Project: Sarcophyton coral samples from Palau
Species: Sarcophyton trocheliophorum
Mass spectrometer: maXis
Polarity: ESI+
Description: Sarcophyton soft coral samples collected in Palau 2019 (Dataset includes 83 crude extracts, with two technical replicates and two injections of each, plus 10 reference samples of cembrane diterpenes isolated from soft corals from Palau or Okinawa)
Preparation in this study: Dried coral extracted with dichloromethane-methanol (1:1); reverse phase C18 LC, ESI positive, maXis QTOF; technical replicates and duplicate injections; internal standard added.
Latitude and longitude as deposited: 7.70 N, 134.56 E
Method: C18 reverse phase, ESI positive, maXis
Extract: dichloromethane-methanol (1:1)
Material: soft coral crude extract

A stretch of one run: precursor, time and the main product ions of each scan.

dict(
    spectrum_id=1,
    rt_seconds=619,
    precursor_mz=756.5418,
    peak_list=[(149.1144,1),(256.1160,2),(274.1311,2),(292.1423,2),(320.1384,10),(321.1460,2),(471.3338,2),(499.3104,1),(532.2834,1),(584.3856,2),(585.3930,2),(644.4185,5),(645.4099,2),(646.4197,1),(696.5184,6),(697.5258,3),(721.4753,2),(722.4800,1),(752.5617,3),(753.5460,22),(754.5435,6),(756.5376,100)]
)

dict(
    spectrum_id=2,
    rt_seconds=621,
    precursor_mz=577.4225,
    peak_list=[(321.1710,5),(323.1861,5),(325.2038,4),(463.2994,18),(464.3033,6),(574.4518,5),(575.4272,100),(577.4219,45)]
)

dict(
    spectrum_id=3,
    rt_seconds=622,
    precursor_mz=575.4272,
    peak_list=[(191.0111,2),(239.0398,1),(317.2017,1),(317.2361,1),(321.1741,2),(323.1862,1),(351.1718,4),(463.2986,24),(464.3015,5),(465.3069,1),(572.4717,2),(573.4540,5),(575.4275,100)]
)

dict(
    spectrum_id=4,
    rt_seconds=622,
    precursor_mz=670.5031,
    peak_list=[(121.0756,1),(147.0956,1),(147.9924,2),(161.1141,1),(334.1156,1),(381.3436,1),(416.2510,2),(417.2589,1),(428.2356,2),(446.2461,7),(447.2511,2),(542.4893,1),(558.3759,25),(559.3792,8),(611.4577,2),(667.5150,3),(668.5347,3),(670.5035,100)]
)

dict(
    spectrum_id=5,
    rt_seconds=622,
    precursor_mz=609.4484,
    peak_list=[(105.0419,1),(119.0627,1),(239.2247,1),(296.3206,2),(324.1907,1),(325.2174,1),(327.2201,2),(341.2002,5),(351.1892,2),(352.3818,2),(353.1999,22),(354.2021,7),(355.2139,4),(356.2083,1),(357.2304,1),(590.6501,1),(606.4486,4),(606.5696,1),(607.3702,3),(607.4357,13),(607.5184,3),(609.4481,100)]
)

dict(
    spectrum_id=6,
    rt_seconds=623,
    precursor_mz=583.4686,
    peak_list=[(105.0426,3),(282.2690,3),(324.1916,3),(325.2053,15),(326.2060,3),(327.2193,16),(328.2216,4),(329.2346,14),(331.2481,3),(580.4464,16),(580.6412,6),(581.3126,3),(581.4515,64),(583.4684,100)]
)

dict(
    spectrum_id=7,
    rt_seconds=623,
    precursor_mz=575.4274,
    peak_list=[(135.0934,1),(317.1977,2),(320.2457,1),(323.1931,1),(339.1855,1),(351.1685,5),(463.2989,23),(464.3042,7),(465.3034,1),(572.5051,2),(573.4488,9),(575.4264,100)]
)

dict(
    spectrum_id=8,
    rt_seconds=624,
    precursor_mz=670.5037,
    peak_list=[(121.0776,1),(123.0943,1),(147.9911,2),(149.1099,2),(159.0947,1),(161.1142,2),(203.1629,1),(381.3441,5),(383.3528,1),(411.2484,2),(416.2578,2),(446.2461,9),(447.2536,3),(558.3751,24),(559.3751,8),(560.3832,2),(560.5001,3),(656.5255,1),(667.5098,12),(668.5110,7),(668.5798,4),(670.5024,100)]
)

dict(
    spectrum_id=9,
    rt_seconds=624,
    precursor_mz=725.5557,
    peak_list=[(337.2697,2),(343.1800,5),(347.2122,2),(419.2454,4),(420.2539,2),(469.3082,34),(470.3145,11),(593.5092,3),(685.4364,2),(722.5449,2),(723.5134,2),(725.5560,100)]
)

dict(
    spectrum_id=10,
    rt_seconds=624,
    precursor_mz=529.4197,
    peak_list=[(121.0809,4),(123.0548,4),(181.0684,4),(201.1499,4),(256.2480,6),(271.1510,7),(273.1692,4),(275.1842,4),(276.2548,7),(283.2530,10),(361.1514,5),(513.3514,6),(527.2877,3),(527.4072,9),(529.4199,100)]
)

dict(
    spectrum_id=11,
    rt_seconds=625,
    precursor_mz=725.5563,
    peak_list=[(337.2612,2),(347.2112,2),(419.2451,3),(420.2477,2),(469.3101,40),(470.3124,10),(471.3145,2),(593.5081,2),(594.5139,2),(685.4432,3),(722.5419,2),(723.5320,2),(725.5554,100)]
)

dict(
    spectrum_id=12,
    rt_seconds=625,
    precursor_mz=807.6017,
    peak_list=[(157.1023,1),(191.0870,1),(228.1838,1),(249.1377,1),(323.1388,1),(381.3383,1),(404.1949,1),(527.3532,2),(528.3599,1),(572.5050,1),(573.4974,1),(581.3499,1),(627.4534,1),(725.5565,1),(753.5513,1),(789.5711,1),(804.2142,1),(804.5565,2),(804.6074,2),(805.5297,1),(805.5854,3),(807.5979,100)]
)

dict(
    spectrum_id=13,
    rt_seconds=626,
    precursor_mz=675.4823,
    peak_list=[(147.0940,4),(381.3436,7),(417.3023,5),(451.2232,5),(563.3541,13),(564.3575,7),(673.5397,84),(675.4846,100)]
)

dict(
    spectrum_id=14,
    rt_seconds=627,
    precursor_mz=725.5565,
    peak_list=[(337.2636,3),(469.3107,38),(470.3115,10),(471.3150,2),(593.5085,3),(723.5553,2),(725.5563,100)]
)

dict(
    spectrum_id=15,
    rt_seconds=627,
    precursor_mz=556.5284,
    peak_list=[(131.0624,4),(133.0785,5),(147.0933,4),(157.0791,4),(225.1481,4),(254.2705,13),(265.1806,4),(266.2715,54),(267.2749,12),(272.2451,18),(283.1932,4),(284.2827,70),(285.2872,13),(520.5048,14),(521.5094,8),(538.5166,100),(539.5206,49),(540.5225,9)]
)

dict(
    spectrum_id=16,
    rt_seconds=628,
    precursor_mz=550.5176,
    peak_list=[(133.0764,5),(147.0928,4),(149.1098,5),(159.0970,4),(161.1083,4),(171.0971,4),(173.1141,6),(177.0725,6),(181.0298,5),(233.2153,4),(256.2485,34),(257.2491,8),(264.2517,7),(276.2560,100),(277.2570,18),(294.2696,8),(295.2675,4),(514.4946,5),(547.4438,7),(548.4356,6)]
)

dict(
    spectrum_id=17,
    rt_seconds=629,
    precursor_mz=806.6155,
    peak_list=[(496.3168,1),(803.6235,1),(804.6124,1),(806.6154,100)]
)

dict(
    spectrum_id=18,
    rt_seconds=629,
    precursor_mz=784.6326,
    peak_list=[(259.2290,16),(276.2563,100),(277.2588,24),(294.2686,10),(328.3115,20),(329.3163,5),(406.3640,4),(424.3724,15),(425.3777,4),(586.5549,34),(587.5602,15),(588.5674,10),(604.5661,21),(605.5682,10),(766.6226,12),(767.6267,6)]
)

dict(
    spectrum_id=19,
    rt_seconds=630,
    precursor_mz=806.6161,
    peak_list=[(496.3222,1),(803.6167,1),(806.6160,100)]
)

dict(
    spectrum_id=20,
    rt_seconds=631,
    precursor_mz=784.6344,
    peak_list=[(96.0539,4),(259.2278,20),(260.2315,5),(276.2558,100),(277.2595,21),(294.2701,12),(328.3107,19),(329.3163,5),(394.3630,7),(424.3727,15),(586.5535,30),(587.5554,11),(588.5683,9),(604.5639,17),(605.5687,9),(766.6201,11),(767.6229,6)]
)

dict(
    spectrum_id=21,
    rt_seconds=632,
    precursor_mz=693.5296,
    peak_list=[(317.2397,1),(335.2496,1),(411.2667,4),(412.2661,1),(690.5312,1),(691.4712,1),(691.5158,1),(691.5475,1),(693.5294,100)]
)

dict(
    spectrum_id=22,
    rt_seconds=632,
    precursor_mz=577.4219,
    peak_list=[(81.0407,3),(95.0579,2),(145.0783,2),(147.0948,3),(159.0903,2),(163.0546,4),(175.1302,2),(197.0618,2),(290.1680,2),(303.2151,2),(319.2085,2),(321.1722,4),(323.1885,14),(325.2010,21),(330.3280,3),(339.1797,5),(463.3011,4),(574.4457,3),(574.5151,2),(575.4153,11),(575.4565,12),(577.4211,100)]
)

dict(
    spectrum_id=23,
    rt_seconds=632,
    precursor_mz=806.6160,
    peak_list=[(177.0679,1),(195.0824,1),(205.0694,1),(226.9344,1),(377.2943,1),(449.3134,1),(496.3232,1),(499.3462,1),(500.3652,1),(641.5137,1),(738.5287,1),(738.5698,2),(739.5644,2),(740.6035,1),(802.6412,1),(803.6013,4),(804.2186,1),(804.5361,1),(804.6178,2),(804.6931,1),(804.8857,1),(806.6159,100)]
)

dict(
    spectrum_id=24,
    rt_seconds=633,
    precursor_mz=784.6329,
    peak_list=[(147.0965,6),(259.2281,22),(260.2321,9),(276.2567,100),(277.2595,22),(294.2714,14),(328.3114,19),(329.3184,6),(366.3246,5),(424.3720,12),(499.3366,5),(586.5551,29),(587.5569,14),(588.5691,12),(604.5653,17),(605.5657,9),(726.5703,5),(766.6323,12),(767.6275,7),(781.5716,12),(782.5692,8),(784.6281,7)]
)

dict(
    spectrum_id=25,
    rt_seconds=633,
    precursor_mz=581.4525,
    peak_list=[(135.0937,1),(151.0925,1),(175.0924,1),(179.0484,1),(282.2661,1),(296.3217,1),(323.1889,1),(324.2166,2),(324.3492,2),(325.2049,14),(326.2075,3),(327.1820,2),(327.2177,4),(578.3500,1),(578.4252,8),(578.5908,2),(578.6574,2),(579.2951,1),(579.3425,1),(579.4331,15),(579.6600,2),(581.4524,100)]
)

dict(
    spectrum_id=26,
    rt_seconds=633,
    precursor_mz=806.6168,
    peak_list=[(147.0963,1),(333.1565,1),(339.1818,1),(358.2304,2),(482.0230,1),(499.3388,2),(500.3311,1),(535.3371,1),(584.3367,1),(641.5150,1),(645.5544,1),(738.5712,3),(739.5734,3),(743.5557,1),(802.6119,2),(802.8777,1),(803.4008,1),(803.5766,3),(803.6178,5),(804.5602,2),(804.6148,2),(806.6172,100)]
)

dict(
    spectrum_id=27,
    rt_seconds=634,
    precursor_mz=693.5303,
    peak_list=[(149.1107,4),(209.0615,3),(291.1944,3),(299.1488,3),(327.2173,4),(361.2239,4),(369.1945,5),(370.1977,3),(371.2061,4),(377.2855,4),(379.2009,3),(389.2694,4),(439.2831,3),(560.5020,35),(561.5012,11),(591.3888,3),(647.4510,4),(690.5062,16),(690.5711,4),(691.4611,8),(691.5359,11),(693.5298,100)]
)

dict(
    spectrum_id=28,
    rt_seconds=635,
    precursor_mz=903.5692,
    peak_list=[(503.2404,11),(504.2412,5),(521.2511,7),(537.2466,17),(538.2552,37),(539.2587,14),(565.2438,33),(566.2490,13),(581.2756,15),(606.2510,6),(607.2572,20),(608.2599,8),(624.2546,11),(625.2667,96),(626.2707,37),(627.2728,10),(885.5557,27),(886.5637,17),(887.5605,4),(903.5693,100)]
)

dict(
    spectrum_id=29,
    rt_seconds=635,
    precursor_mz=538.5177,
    peak_list=[(252.2539,13),(264.2557,100),(265.2592,22),(282.2661,17)]
)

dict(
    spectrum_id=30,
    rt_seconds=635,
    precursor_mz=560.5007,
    peak_list=[(121.0772,3),(147.0946,2),(163.0928,2),(180.0949,1),(193.0706,1),(285.2100,1),(303.1849,5),(392.2444,2),(557.4217,3),(557.4636,7),(558.4612,4),(560.5005,100)]
)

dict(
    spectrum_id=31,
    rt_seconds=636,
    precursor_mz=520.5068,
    peak_list=[(252.2534,15),(253.2587,4),(264.2559,100),(265.2597,19),(282.2675,17),(283.2723,4),(518.4573,7)]
)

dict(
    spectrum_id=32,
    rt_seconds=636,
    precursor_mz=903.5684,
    peak_list=[(503.2393,13),(504.2441,5),(521.2524,10),(537.2481,20),(538.2537,44),(539.2579,18),(565.2419,38),(566.2465,13),(567.2505,4),(581.2785,12),(606.2460,7),(607.2545,22),(608.2592,7),(624.2555,8),(625.2659,100),(626.2697,45),(627.2754,10),(885.5547,24),(886.5605,19),(887.5677,7),(903.5676,87)]
)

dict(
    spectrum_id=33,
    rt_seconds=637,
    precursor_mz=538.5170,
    peak_list=[(252.2573,13),(264.2551,100),(265.2613,12),(282.2673,16),(300.3115,7),(536.6086,12)]
)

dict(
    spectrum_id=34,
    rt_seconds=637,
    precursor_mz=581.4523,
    peak_list=[(123.0928,5),(133.0799,6),(214.1176,5),(215.1272,5),(282.2627,8),(311.1903,4),(323.1924,16),(324.1908,5),(325.2061,58),(326.2075,10),(327.2192,42),(328.2209,8),(331.2152,5),(334.1580,6),(537.4650,7),(578.4187,16),(578.5839,4),(578.6573,7),(579.3091,6),(579.3531,7),(579.4570,95),(581.4458,100)]
)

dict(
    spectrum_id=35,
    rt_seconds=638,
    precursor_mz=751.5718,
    peak_list=[(93.0413,1),(95.0582,1),(104.0772,1),(149.1143,1),(367.1596,1),(415.2455,1),(423.2364,1),(469.3145,2),(470.3140,1),(497.3585,1),(555.3923,1),(616.5379,1),(617.5107,1),(618.5110,1),(681.5283,1),(685.5494,1),(709.5235,1),(748.5103,1),(748.5575,1),(749.5342,1),(749.5710,3),(751.5715,100)]
)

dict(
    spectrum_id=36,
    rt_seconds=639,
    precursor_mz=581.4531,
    peak_list=[(203.0570,6),(282.2678,16),(294.2335,7),(299.2973,7),(301.2079,7),(324.1928,6),(325.2044,46),(326.2048,10),(327.2202,94),(328.2251,25),(329.1995,8),(515.4434,6),(516.4358,8),(521.2866,6),(537.4600,12),(578.4379,6),(578.5933,9),(578.6464,11),(579.3380,9),(579.4525,68),(579.5914,8),(581.4539,100)]
)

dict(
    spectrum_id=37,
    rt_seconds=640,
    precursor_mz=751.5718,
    peak_list=[(361.2703,1),(469.3096,2),(470.3117,1),(749.5670,1),(751.5726,100)]
)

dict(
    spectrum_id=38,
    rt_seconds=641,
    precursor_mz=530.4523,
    peak_list=[(95.0595,6),(169.0291,3),(184.8746,4),(226.9379,4),(274.2016,62),(275.2051,17),(276.2147,12),(283.2470,4),(527.4184,8),(528.4008,4),(530.4511,100)]
)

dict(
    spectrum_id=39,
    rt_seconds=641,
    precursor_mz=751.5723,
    peak_list=[(469.3100,2),(470.3121,1),(751.5723,100)]
)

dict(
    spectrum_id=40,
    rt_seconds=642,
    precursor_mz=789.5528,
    peak_list=[(207.0845,2),(217.0713,1),(233.0658,2),(235.0807,2),(251.0745,2),(261.0623,2),(279.0732,16),(280.0770,3),(297.0862,9),(298.0883,1),(353.1496,2),(505.2803,1),(617.4077,5),(618.4109,1),(674.4596,2),(677.4242,5),(678.4367,2),(729.5297,11),(730.5349,5),(786.5873,12),(787.5875,8),(789.5536,100)]
)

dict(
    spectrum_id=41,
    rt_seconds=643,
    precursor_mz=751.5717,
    peak_list=[(361.2652,1),(387.2830,1),(389.2885,1),(469.3091,3),(470.3123,1),(597.4471,1),(667.5258,1),(686.5361,1),(709.5212,1),(748.5477,1),(749.5477,1),(751.5718,100)]
)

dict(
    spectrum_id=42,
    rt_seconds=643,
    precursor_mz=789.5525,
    peak_list=[(189.0712,1),(207.0839,2),(233.0670,2),(235.0820,2),(251.0760,3),(261.0605,2),(279.0742,13),(280.0787,2),(297.0845,11),(353.1525,3),(505.2769,2),(617.4037,5),(618.4002,1),(674.4605,2),(677.4236,3),(678.4262,2),(729.5294,10),(730.5325,4),(731.5419,2),(786.5882,13),(787.5931,7),(789.5515,100)]
)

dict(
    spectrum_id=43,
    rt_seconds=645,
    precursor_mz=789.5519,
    peak_list=[(205.0676,1),(207.0840,2),(233.0643,5),(251.0786,3),(261.0610,2),(279.0745,21),(280.0744,4),(297.0848,15),(298.0893,2),(335.1350,1),(353.1498,4),(505.2785,1),(617.4046,4),(618.4085,2),(674.4567,1),(677.4279,3),(678.4397,3),(729.5308,9),(730.5353,4),(786.5865,10),(787.5980,7),(789.5519,100)]
)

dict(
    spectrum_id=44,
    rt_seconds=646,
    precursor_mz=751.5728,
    peak_list=[(90.9471,3),(107.0583,3),(181.0604,4),(349.1536,3),(383.3688,3),(393.2870,3),(404.3489,3),(437.2083,3),(446.3236,3),(497.3809,3),(513.4193,4),(516.4119,3),(587.4598,4),(667.5201,3),(686.5424,3),(691.4915,6),(695.5453,3),(748.5487,7),(748.5861,7),(749.4697,5),(749.5812,12),(751.5710,100)]
)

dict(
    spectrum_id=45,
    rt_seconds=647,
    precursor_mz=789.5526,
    peak_list=[(215.0535,2),(233.0649,8),(251.0766,4),(261.0631,5),(269.0901,2),(279.0748,31),(280.0785,5),(297.0874,24),(298.0894,3),(353.1519,3),(354.1544,2),(505.2775,1),(617.4006,4),(618.4047,1),(677.4249,2),(678.4389,2),(729.5299,8),(730.5334,5),(731.5341,2),(786.5895,3),(787.5952,5),(789.5541,100)]
)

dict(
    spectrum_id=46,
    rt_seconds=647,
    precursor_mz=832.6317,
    peak_list=[(147.0950,1),(172.0985,1),(247.1574,1),(355.1836,2),(404.3423,2),(476.1756,2),(494.3116,1),(513.4199,1),(523.2405,2),(529.3446,1),(541.2393,2),(542.2451,1),(663.5125,2),(664.4883,1),(719.4755,3),(720.4931,2),(721.4901,1),(769.5925,1),(828.6283,1),(829.6487,3),(830.6201,9),(832.6306,100)]
)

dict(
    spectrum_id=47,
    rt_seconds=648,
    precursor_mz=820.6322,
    peak_list=[(753.5526,1),(754.5542,1),(817.6037,1),(818.6135,2),(820.6312,100)]
)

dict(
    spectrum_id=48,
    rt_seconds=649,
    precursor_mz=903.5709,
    peak_list=[(531.2371,14),(537.2487,11),(538.2521,16),(559.2314,13),(563.2620,11),(565.2409,19),(591.2599,100),(592.2642,37),(593.2672,10),(607.2556,16),(609.2413,14),(622.2763,12),(623.2831,33),(624.2808,16),(625.2659,57),(626.2703,20),(869.5625,15),(870.5597,9),(885.5549,12),(886.5635,12),(901.5866,26),(903.5701,67)]
)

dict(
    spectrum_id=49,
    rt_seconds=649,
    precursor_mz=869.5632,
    peak_list=[(591.2597,52),(592.2639,25),(593.2686,9),(594.2811,4),(869.5626,100)]
)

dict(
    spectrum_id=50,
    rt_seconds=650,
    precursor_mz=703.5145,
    peak_list=[(286.1322,1),(322.1526,1),(350.1507,2),(434.2822,1),(462.2823,1),(479.2585,3),(480.2603,1),(591.3864,16),(592.3889,5),(593.3915,1),(700.5612,1),(701.5594,2),(703.5140,100)]
)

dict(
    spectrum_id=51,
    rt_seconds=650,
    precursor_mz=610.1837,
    peak_list=[(73.0162,10),(147.0434,7),(149.0226,15),(167.0356,11),(221.0681,18),(239.0799,34),(240.0823,7),(266.9865,15),(281.0385,18),(284.9972,31),(285.9984,7),(286.9968,5),(299.0499,33),(300.0517,10),(301.0485,6),(344.9677,6),(355.0614,100),(356.0624,32),(357.0592,18),(400.9783,10),(415.0315,10),(418.9902,13)]
)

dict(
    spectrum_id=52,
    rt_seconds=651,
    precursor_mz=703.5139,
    peak_list=[(286.1334,1),(322.1556,2),(350.1481,1),(434.2845,1),(462.2796,1),(479.2585,4),(480.2624,1),(591.3865,16),(592.3919,6),(593.3915,1),(700.5579,1),(701.5605,1),(703.5139,100)]
)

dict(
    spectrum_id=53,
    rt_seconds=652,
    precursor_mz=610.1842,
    peak_list=[(73.0158,5),(147.0435,7),(149.0221,16),(167.0352,12),(221.0684,21),(222.0691,5),(239.0794,36),(240.0803,7),(266.9854,16),(281.0382,15),(284.9975,32),(285.9980,9),(299.0502,36),(300.0496,10),(344.9697,5),(355.0612,100),(356.0616,34),(357.0583,19),(400.9764,10),(401.9788,5),(415.0298,9),(418.9897,11)]
)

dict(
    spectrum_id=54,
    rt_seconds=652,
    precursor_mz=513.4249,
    peak_list=[(137.0752,1),(172.1116,1),(181.0656,2),(211.1565,1),(237.0983,1),(255.1093,1),(256.2519,2),(257.2555,1),(277.1261,1),(283.2492,2),(284.2551,1),(356.3818,6),(357.3843,2),(511.3317,1),(513.4243,100)]
)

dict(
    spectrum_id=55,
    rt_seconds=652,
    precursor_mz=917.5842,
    peak_list=[(551.2637,100),(552.2687,50),(553.2748,13),(554.2822,5),(579.2549,4),(607.2535,8),(625.2176,4),(638.2735,7),(639.2801,40),(640.2845,20),(830.5768,8),(917.5840,66)]
)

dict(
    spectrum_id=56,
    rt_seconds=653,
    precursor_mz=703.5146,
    peak_list=[(322.1530,2),(350.1534,1),(434.2863,1),(461.2446,1),(479.2587,5),(480.2592,1),(591.3864,18),(592.3938,6),(593.3903,1),(700.5705,1),(701.5618,1),(703.5137,100)]
)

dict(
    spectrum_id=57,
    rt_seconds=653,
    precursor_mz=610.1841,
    peak_list=[(73.0163,9),(149.0233,21),(167.0354,15),(221.0686,21),(225.0285,7),(239.0805,41),(240.0810,8),(266.9864,15),(281.0371,13),(284.9988,35),(285.9991,10),(299.0498,42),(300.0521,9),(301.0469,7),(344.9659,7),(355.0615,100),(356.0606,32),(357.0589,19),(400.9784,13),(415.0316,9),(418.9905,14),(608.6716,13)]
)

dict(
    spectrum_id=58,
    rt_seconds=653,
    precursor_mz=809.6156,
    peak_list=[(527.3522,2),(528.3573,1),(806.6034,1),(807.6080,1),(807.7095,1),(809.6146,100)]
)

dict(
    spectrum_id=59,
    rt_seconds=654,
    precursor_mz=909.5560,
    peak_list=[(537.2227,24),(538.2255,11),(555.2338,16),(556.2366,9),(581.2143,14),(582.2156,6),(587.2632,16),(588.2643,6),(613.2436,17),(614.2404,7),(631.2539,100),(632.2577,35),(633.2632,7),(909.5555,89)]
)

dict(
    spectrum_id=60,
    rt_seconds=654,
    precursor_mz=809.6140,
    peak_list=[(527.3542,1),(806.6159,1),(807.5930,1),(809.6153,100)]
)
